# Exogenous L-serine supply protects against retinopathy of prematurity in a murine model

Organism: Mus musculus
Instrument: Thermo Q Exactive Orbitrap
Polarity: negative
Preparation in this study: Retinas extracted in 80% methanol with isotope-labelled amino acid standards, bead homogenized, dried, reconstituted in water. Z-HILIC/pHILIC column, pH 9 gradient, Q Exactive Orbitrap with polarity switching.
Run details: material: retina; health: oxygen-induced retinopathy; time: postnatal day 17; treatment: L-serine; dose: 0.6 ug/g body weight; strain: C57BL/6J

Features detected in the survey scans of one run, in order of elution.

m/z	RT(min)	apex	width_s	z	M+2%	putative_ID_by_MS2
102.0546	0.10	6.5e5	8	-	-
88.0391	0.10	5.9e5	8	-	-
130.0858	0.10	2.7e5	8	-	-
114.0546	0.10	2.6e5	8	-	-
116.0702	0.10	2.0e5	8	-	-
75.0075	0.10	1.2e5	8	-	-
112.0502	0.13	1.4e6	10	-	-
146.0232	0.13	1.1e6	6	-	-
80.9639	0.13	5.5e5	6	-	-
74.0234	0.13	4.0e5	8	-	-
73.0282	0.13	3.9e5	8	-	-
96.0077	0.13	3.5e5	6	-	-
87.0438	0.13	2.1e5	8	-	-
134.0457	0.13	1.4e5	10	-	-
93.0332	0.15	6.4e5	13	1	-
114.9348	0.15	5.9e5	144	-	-
91.0208	0.15	1.3e5	13	-	-
172.9564	0.17	8.2e5	23	-	-
154.9458	0.17	3.9e5	30	-	-
95.9789	0.17	1.3e5	76	1	-
116.9271	0.20	1.5e5	23	-	-
194.9044	0.20	1.1e5	23	-	-
196.9928	0.20	1.1e5	30	-	-
232.9233	0.20	1.1e5	22	-	-
82.0285	0.34	2.7e5	92	-	-
106.0201	0.54	1.2e5	8	-	-
132.0552	0.60	1.8e6	190	-	-
145.0505	0.60	1.4e6	189	-	-
131.0348	0.60	1.3e6	182	-	-
121.0505	0.60	1.0e6	188	1	-
130.0396	0.60	1.0e6	82	-	-
120.0552	0.60	9.8e5	129	1	5
92.0241	0.60	9.0e5	153	-	-
133.0505	0.60	8.5e5	181	-	-
157.0504	0.60	8.5e5	94	1	-
163.0610	0.60	7.6e5	188	-	-
148.0501	0.60	7.4e5	169	-	-
118.0396	0.60	7.2e5	129	1	-
171.0661	0.60	7.0e5	96	1	4
105.0444	0.60	6.1e5	131	-	-
159.0661	0.60	5.8e5	110	1	-
122.0345	0.60	5.4e5	183	-	-
134.0345	0.60	5.0e5	189	-	-
186.0770	0.60	4.9e5	189	-	-
147.0661	0.60	4.8e5	175	1	8
123.0549	0.60	4.4e5	189	-	-
81.0445	0.60	4.2e5	189	-	-
175.0610	0.60	3.8e5	188	-	-
162.0657	0.60	3.1e5	177	1	-
116.0240	0.60	3.1e5	19	1	-
198.0770	0.60	2.9e5	96	-	-
144.0552	0.60	2.9e5	58	-	-
177.0767	0.60	2.7e5	186	-	-
189.0767	0.60	2.6e5	130	-	-
146.0708	0.60	2.5e5	177	-	-
190.0719	0.60	2.3e5	181	-	-
160.0501	0.60	2.2e5	58	-	-
173.0818	0.60	2.1e5	186	-	-
213.0880	0.60	2.1e5	186	-	-
210.0771	0.60	2.0e5	29	1	-
202.0719	0.60	2.0e5	135	1	-
187.0610	0.60	2.0e5	114	-	-
161.0453	0.60	1.9e5	114	-	-
184.0613	0.60	1.9e5	93	-	-
106.0591	0.60	1.8e5	9	-	-
156.0551	0.60	1.7e5	56	-	-
216.0877	0.60	1.7e5	180	-	-
225.0880	0.60	1.6e5	121	-	-
89.0132	0.60	1.6e5	44	-	-
200.0927	0.60	1.6e5	121	-	-
161.0817	0.60	1.6e5	96	-	-
146.0344	0.60	1.5e5	93	-	-
183.0661	0.60	1.5e5	94	1	-
185.0817	0.60	1.5e5	94	-	-
196.0613	0.60	1.4e5	84	-	-
214.0720	0.60	1.4e5	93	-	-
119.0600	0.60	1.4e5	190	-	-
173.0454	0.60	1.3e5	178	-	-
201.0767	0.60	1.3e5	109	-	-
133.0392	0.60	1.3e5	129	1	-
155.0347	0.60	1.3e5	16	-	-
212.0927	0.60	1.3e5	100	-	-
117.0192	0.60	1.2e5	114	-	-
237.0880	0.60	1.2e5	16	-	-
174.0658	0.60	1.2e5	60	-	-
228.0877	0.60	1.2e5	101	-	-
169.0504	0.60	1.2e5	20	-	-
135.0549	0.60	1.2e5	93	-	-
119.0236	0.60	1.2e5	60	-	-
108.0382	0.69	1.8e5	186	-	-
106.0596	0.72	1.3e5	5	-	-
90.0085	0.89	4.6e5	61	-	-
108.0189	1.04	2.1e5	85	-	-
96.0554	1.04	1.9e5	188	-	-
110.0345	1.17	5.3e5	178	-	-
107.0348	1.33	6.1e6	302	-	-
106.0197	1.33	1.7e5	7	-	-
106.0202	1.40	1.3e5	19	-	-
106.0595	1.53	1.5e5	23	-	-
149.9930	1.60	2.4e5	586	-	-
106.0195	1.73	1.3e5	22	-	-
76.9687	1.82	6.8e5	519	-	-
106.0591	2.06	1.4e5	33	-	-
106.0201	2.15	1.2e5	9	-	-
106.0597	2.19	1.3e5	11	-	-
108.0189	2.24	1.9e5	102	-	-
106.0197	2.26	1.4e5	30	-	-
106.0590	2.48	1.2e5	29	-	-
906.5276	2.68	1.2e5	10	1	-
878.4960	2.70	3.9e5	13	1	15
834.5269	2.70	2.4e5	15	1	21
885.5481	2.70	1.5e5	21	1	17
857.5166	2.70	1.3e5	15	1	-
106.0396	2.74	2.0e7	180	1	-
109.0392	2.74	2.2e6	189	1	1
91.0288	2.74	1.5e6	188	1	-
82.0397	2.74	8.0e5	185	-	-
136.0501	2.74	6.6e5	188	-	-
150.0657	2.74	5.4e5	188	-	-
124.0502	2.74	3.5e5	188	-	-
172.0614	2.74	3.3e5	47	-	-
95.0238	2.74	3.0e5	185	-	-
82.0285	2.74	2.9e5	100	-	-
68.0129	2.74	2.8e5	14	-	-
144.0552	2.74	2.7e5	47	1	27
107.0238	2.74	2.6e5	184	-	-
149.0453	2.74	2.6e5	186	-	-
121.0393	2.74	2.5e5	32	-	-
138.0658	2.74	2.2e5	189	-	-
111.0550	2.74	1.8e5	186	-	-
160.0614	2.74	1.5e5	10	-	-
108.0553	2.74	1.4e5	47	-	-
135.0662	2.74	1.4e5	16	-	-
165.0766	2.74	1.3e5	190	-	-
134.0709	2.74	1.3e5	189	-	-
188.0562	2.74	1.2e5	160	-	-
162.0770	2.74	1.2e5	58	-	-
93.0081	2.74	1.2e5	34	-	-
174.0770	2.74	1.2e5	47	-	-
97.0394	2.74	1.1e5	48	-	-
204.0873	2.77	2.7e5	25	-	-
106.0593	2.77	1.8e5	21	-	-
158.0457	2.77	1.8e5	166	-	-
834.5047	2.77	1.1e5	13	1	-
265.1465	2.80	9.5e7	9	1	4
283.2630	2.80	2.1e6	64	1	2
96.9588	2.80	2.6e5	8	-	-
250.1436	2.80	1.8e5	8	1	-
123.9006	2.80	1.3e5	56	-	-
309.1728	2.80	1.3e5	11	-	-
251.1313	2.80	1.2e5	8	-	-
293.1779	2.80	1.1e5	9	-	-
531.3018	2.80	1.1e5	8	-	-
303.2317	2.82	7.3e5	11	1	-
327.2316	2.82	6.3e5	10	1	-
281.2473	2.82	3.3e5	13	1	-
237.1153	2.82	2.2e5	10	-	-
263.1310	2.82	2.0e5	14	-	-
195.9675	2.82	1.6e5	19	-	-
194.9723	2.82	1.3e5	14	-	-
866.5530	2.82	1.3e5	19	1	17
762.5059	2.82	1.2e5	37	-	-
255.2318	2.85	3.1e6	15	1	1
253.2161	2.85	1.9e5	11	1	-
279.1258	2.88	1.0e6	11	1	6
227.2003	2.88	3.7e5	10	1	-
252.0721	2.90	5.3e6	8	1	8
281.1415	2.90	3.7e6	10	1	3
374.2435	2.93	6.0e5	10	1	-
268.0670	2.93	1.9e5	8	-	-
213.1846	2.93	1.2e5	10	-	-
236.0949	2.96	1.7e6	8	1	4
199.1689	2.96	9.3e5	8	1	-
230.9955	2.96	3.2e5	8	1	-
221.1533	2.96	2.2e5	10	1	-
248.0786	2.96	1.9e5	12	2	-
293.1746	2.99	1.4e6	10	1	-
236.1038	2.99	2.8e5	10	1	-
185.1532	3.02	2.7e5	10	-	-
225.1232	3.04	1.1e5	8	-	-
171.1376	3.07	2.0e6	10	1	-
295.1208	3.07	2.4e5	11	1	-
188.0631	3.07	1.3e5	9	-	-
236.0110	3.07	1.3e5	9	-	-
236.0771	3.10	2.3e7	9	1	8
188.1100	3.10	2.1e7	9	1	4
297.1364	3.10	2.1e6	9	1	4
116.0525	3.10	1.5e6	9	1	3
94.9957	3.10	3.5e5	8	-	-
237.0768	3.10	2.7e5	7	1	73
162.9803	3.10	1.8e5	11	-	-
223.7971	3.10	1.2e5	13	-	-
96.9588	3.10	1.1e5	12	-	-
132.8664	3.10	1.1e5	15	-	-
80.9639	3.12	6.6e5	14	-	-
220.0822	3.12	3.3e5	12	1	13
165.0393	3.12	3.3e5	9	-	-
173.0236	3.12	2.9e5	6	-	-
106.0590	3.12	1.5e5	8	-	-
794.5532	3.12	1.2e5	49	1	-
83.0237	3.15	2.0e6	192	-	-
329.1891	3.15	2.1e5	9	1	-
157.1219	3.17	3.4e6	8	1	-
106.0200	3.17	1.5e5	10	-	-
220.0999	3.19	8.2e5	6	1	5
229.9349	3.19	2.7e5	11	-	-
820.5692	3.19	1.6e5	48	-	-
231.9303	3.19	1.3e5	11	-	-
270.1157	3.21	1.8e5	6	-	-
150.0004	3.28	9.1e5	6	1	4
106.0596	3.28	1.5e5	22	-	-
143.1062	3.30	4.8e5	6	1	-
112.9841	3.37	1.4e7	6	1	-
213.9623	3.37	8.3e6	11	1	8
68.9944	3.37	1.7e6	6	-	-
114.9348	3.37	1.1e6	47	-	-
116.9331	3.37	5.0e5	45	-	-
265.1467	3.39	3.6e6	6	1	4
236.0771	3.39	1.0e6	6	1	8
188.1100	3.39	9.2e5	6	1	-
242.1749	3.39	4.5e5	6	-	-
85.0282	3.39	4.2e5	9	-	-
252.0720	3.39	2.3e5	6	-	-
281.1416	3.39	1.8e5	6	-	-
297.1364	3.39	1.1e5	7	-	-
165.9625	3.46	2.4e5	11	-	-
188.9849	3.48	2.8e5	9	1	-
790.5377	3.55	1.5e5	50	1	-
208.0094	3.57	2.1e5	13	1	-
165.9774	3.62	5.6e7	12	1	9
166.9772	3.62	6.4e5	10	-	-
181.9724	3.62	1.7e5	12	-	-
106.0197	3.62	1.2e5	18	-	-
133.9774	3.64	1.7e5	8	-	-
134.0054	3.68	1.9e7	22	1	4
197.9674	3.68	5.6e5	17	1	9
165.9394	3.68	2.6e5	6	-	-
166.0171	3.68	2.3e5	12	-	-
134.0334	3.76	1.3e5	9	-	-
265.1467	4.00	1.8e5	17	1	-
91.0208	4.05	3.6e5	17	-	-
106.0595	4.09	1.2e5	28	-	-
160.0244	4.16	1.2e6	17	1	6
134.0344	4.18	2.9e5	131	-	-
106.0201	4.18	1.3e5	14	-	-
212.0008	4.23	1.8e5	12	1	-
144.0473	4.36	1.7e6	25	-	-
192.0143	4.40	1.0e6	24	1	-
167.9778	4.40	1.1e5	13	-	-
130.0396	4.44	5.7e5	86	-	-
150.0657	4.46	2.9e5	120	-	-
106.0196	4.51	1.2e5	11	-	-
133.9902	4.57	3.0e5	20	1	-
121.0392	4.63	9.7e5	17	1	-
122.0345	4.65	3.3e5	59	-	-
125.0341	4.67	2.4e5	24	-	-
82.9528	4.69	4.1e5	5	-	-
82.9528	4.76	6.2e5	9	-	-
84.9499	4.76	1.9e5	12	-	-
241.0816	4.76	1.1e5	21	-	-
152.0008	4.96	3.3e5	14	1	4
110.9743	5.12	6.6e5	13	-	-
126.9035	5.16	4.6e5	9	-	-
161.9673	5.16	1.4e5	19	-	-
215.8363	5.16	1.4e5	11	-	-
172.9564	5.27	4.9e5	48	-	-
154.9458	5.27	2.6e5	49	-	-
111.0185	5.43	7.3e5	16	1	-
146.9644	5.50	2.1e5	13	-	-
99.0009	5.57	1.2e5	15	-	-
119.9932	5.59	5.8e6	15	1	8
135.9881	5.59	3.0e5	20	1	8
104.0161	5.63	2.0e6	17	1	3
151.9830	5.63	7.9e5	17	1	7
80.9639	5.65	3.5e5	21	-	-
103.0387	5.83	3.0e5	18	-	-
189.0324	5.92	1.1e6	21	1	4
114.9348	5.92	3.3e5	82	-	-
155.0446	5.94	3.0e5	21	1	-
132.0109	6.02	7.1e5	20	-	-
181.0491	6.02	4.4e5	18	1	-
134.0456	6.09	2.1e6	19	1	-
196.0270	6.15	1.9e6	22	1	3
166.0163	6.25	3.7e6	20	1	3
154.9458	6.25	2.1e5	29	-	-
178.0164	6.32	5.0e5	18	1	4
172.9564	6.32	3.8e5	27	-	-
218.1019	6.45	3.3e6	22	-	-
134.0345	6.47	2.3e5	48	-	-
219.1053	6.53	2.7e5	22	-	-
134.0457	6.55	4.2e5	15	-	-
462.1716	6.62	2.6e5	10	1	-
152.0008	6.68	5.1e5	19	1	-
243.0609	6.70	1.5e6	16	-	-
111.0185	6.72	3.6e6	16	1	-
306.0566	6.76	2.9e5	18	1	-
487.1304	6.76	2.3e5	14	1	-
279.0377	6.76	1.4e5	16	1	29
244.0642	6.76	1.3e5	16	1	-
91.0287	6.83	3.9e5	9	-	-
89.0076	6.89	7.1e5	6	-	-
89.0378	6.91	5.3e5	8	-	-
191.0181	6.93	5.2e5	18	1	-
129.0177	6.93	3.7e5	17	-	-
89.0079	6.96	6.9e5	4	-	-
89.0228	7.00	8.2e7	18	1	-
187.0404	7.00	1.5e6	15	1	-
103.0386	7.02	6.3e5	17	1	-
221.0108	7.02	4.0e5	13	1	-
186.0440	7.02	3.8e5	13	-	-
87.0075	7.02	1.7e5	18	-	-
288.9847	7.02	1.5e5	17	-	-
89.0381	7.04	9.2e5	14	-	-
89.0073	7.06	8.7e5	6	1	-
91.0272	7.06	4.2e5	17	-	-
270.9742	7.06	1.9e5	17	-	-
157.0115	7.06	1.8e5	17	-	-
112.0501	7.09	1.1e5	17	-	-
160.0598	7.11	1.8e5	14	-	-
89.0386	7.11	1.8e5	13	-	-
293.0504	7.11	1.5e5	14	1	-
135.0296	7.13	5.4e6	14	1	-
92.0240	7.15	4.2e5	18	-	-
146.0442	7.15	1.7e5	15	-	-
124.9898	7.24	3.3e6	13	1	3
164.0701	7.35	3.1e6	16	1	-
174.0974	7.37	8.5e5	14	-	-
338.0357	7.37	1.2e5	15	1	7
172.9564	7.51	7.0e5	15	-	-
217.0816	7.51	4.9e5	16	1	-
154.9458	7.51	4.1e5	17	-	-
189.0389	7.51	3.3e5	13	1	-
196.9928	7.51	1.1e5	23	-	-
105.9346	7.51	1.1e5	25	-	-
128.0086	7.58	8.0e5	7	-	-
128.0338	7.65	6.4e6	17	1	3
134.0476	7.65	2.0e5	16	-	-
90.0084	7.65	1.5e5	20	-	-
320.0609	7.72	2.4e5	12	1	-
142.9971	7.72	2.3e5	13	1	-
267.1493	7.72	1.9e5	5	-	-
302.0504	7.72	1.4e5	13	-	-
535.1528	7.74	2.0e6	13	1	3	C20H23N8O10-
396.1146	7.74	1.5e5	14	1	-
267.0721	7.76	3.9e7	15	1	1
135.0296	7.76	9.2e6	15	1	-
268.0696	7.76	4.4e5	15	1	8
92.0241	7.78	5.7e5	19	-	-
289.0542	7.78	1.4e5	20	1	-
266.9939	7.80	2.2e5	16	-	-
80.9155	7.84	1.5e6	12	-	-
78.9175	7.84	1.3e6	12	-	-
346.9982	7.84	4.4e5	12	1	96
222.7635	7.84	4.0e5	13	-	-
171.8462	7.84	1.4e5	17	-	-
267.1490	7.84	1.3e5	8	-	-
270.9446	7.86	9.7e5	13	1	100
169.8481	7.86	5.5e5	14	-	-
167.8501	7.86	3.5e5	17	-	-
224.7615	7.86	2.6e5	13	-	-
220.7654	7.86	1.5e5	14	-	-
254.0141	8.00	1.6e5	26	-	-
130.0858	8.07	2.9e6	16	1	-
146.0444	8.07	6.4e5	15	1	-
137.1030	8.07	6.1e5	14	-	-
151.0246	8.09	3.4e6	14	1	-
193.0702	8.09	1.1e5	14	-	-
187.0710	8.11	6.8e5	17	1	-
171.0661	8.19	1.2e5	40	-	-
185.0206	8.21	3.6e5	17	1	-
172.9564	8.26	5.1e5	32	-	-
154.9458	8.26	2.7e5	24	-	-
287.0509	8.32	3.0e5	16	1	-
111.0186	8.35	2.2e5	15	1	-
212.0220	8.37	2.0e5	16	1	-
116.0492	8.40	1.4e5	12	1	-
203.0811	8.42	2.9e6	15	1	-
105.9346	8.42	1.2e5	40	-	-
128.0338	8.44	9.3e5	15	1	-
116.9330	8.46	1.4e5	183	-	-
80.9639	8.51	6.0e5	16	-	-
167.0117	8.51	1.8e5	13	-	-
114.9348	8.53	3.3e5	101	1	-
130.0858	8.55	1.5e6	13	1	-
110.9743	8.55	3.9e5	16	-	-
133.0140	8.55	1.8e5	6	1	-
393.0897	8.55	1.1e5	11	1	11
137.1030	8.57	5.6e5	13	-	-
243.0609	8.57	3.4e5	13	1	-
152.9943	8.57	2.9e5	8	-	-
173.0552	8.57	1.6e5	8	1	-
150.0406	8.59	2.2e6	14	1	-
226.0377	8.59	1.2e5	10	1	-
179.0546	8.64	3.0e5	10	1	-
148.0423	8.66	1.2e6	11	1	-
135.9436	8.66	2.9e5	18	1	31
154.0561	8.66	2.8e5	11	-	-
123.9006	8.69	5.0e5	15	-	-
125.8988	8.69	1.6e5	14	-	-
167.0195	8.73	2.2e6	8	1	-
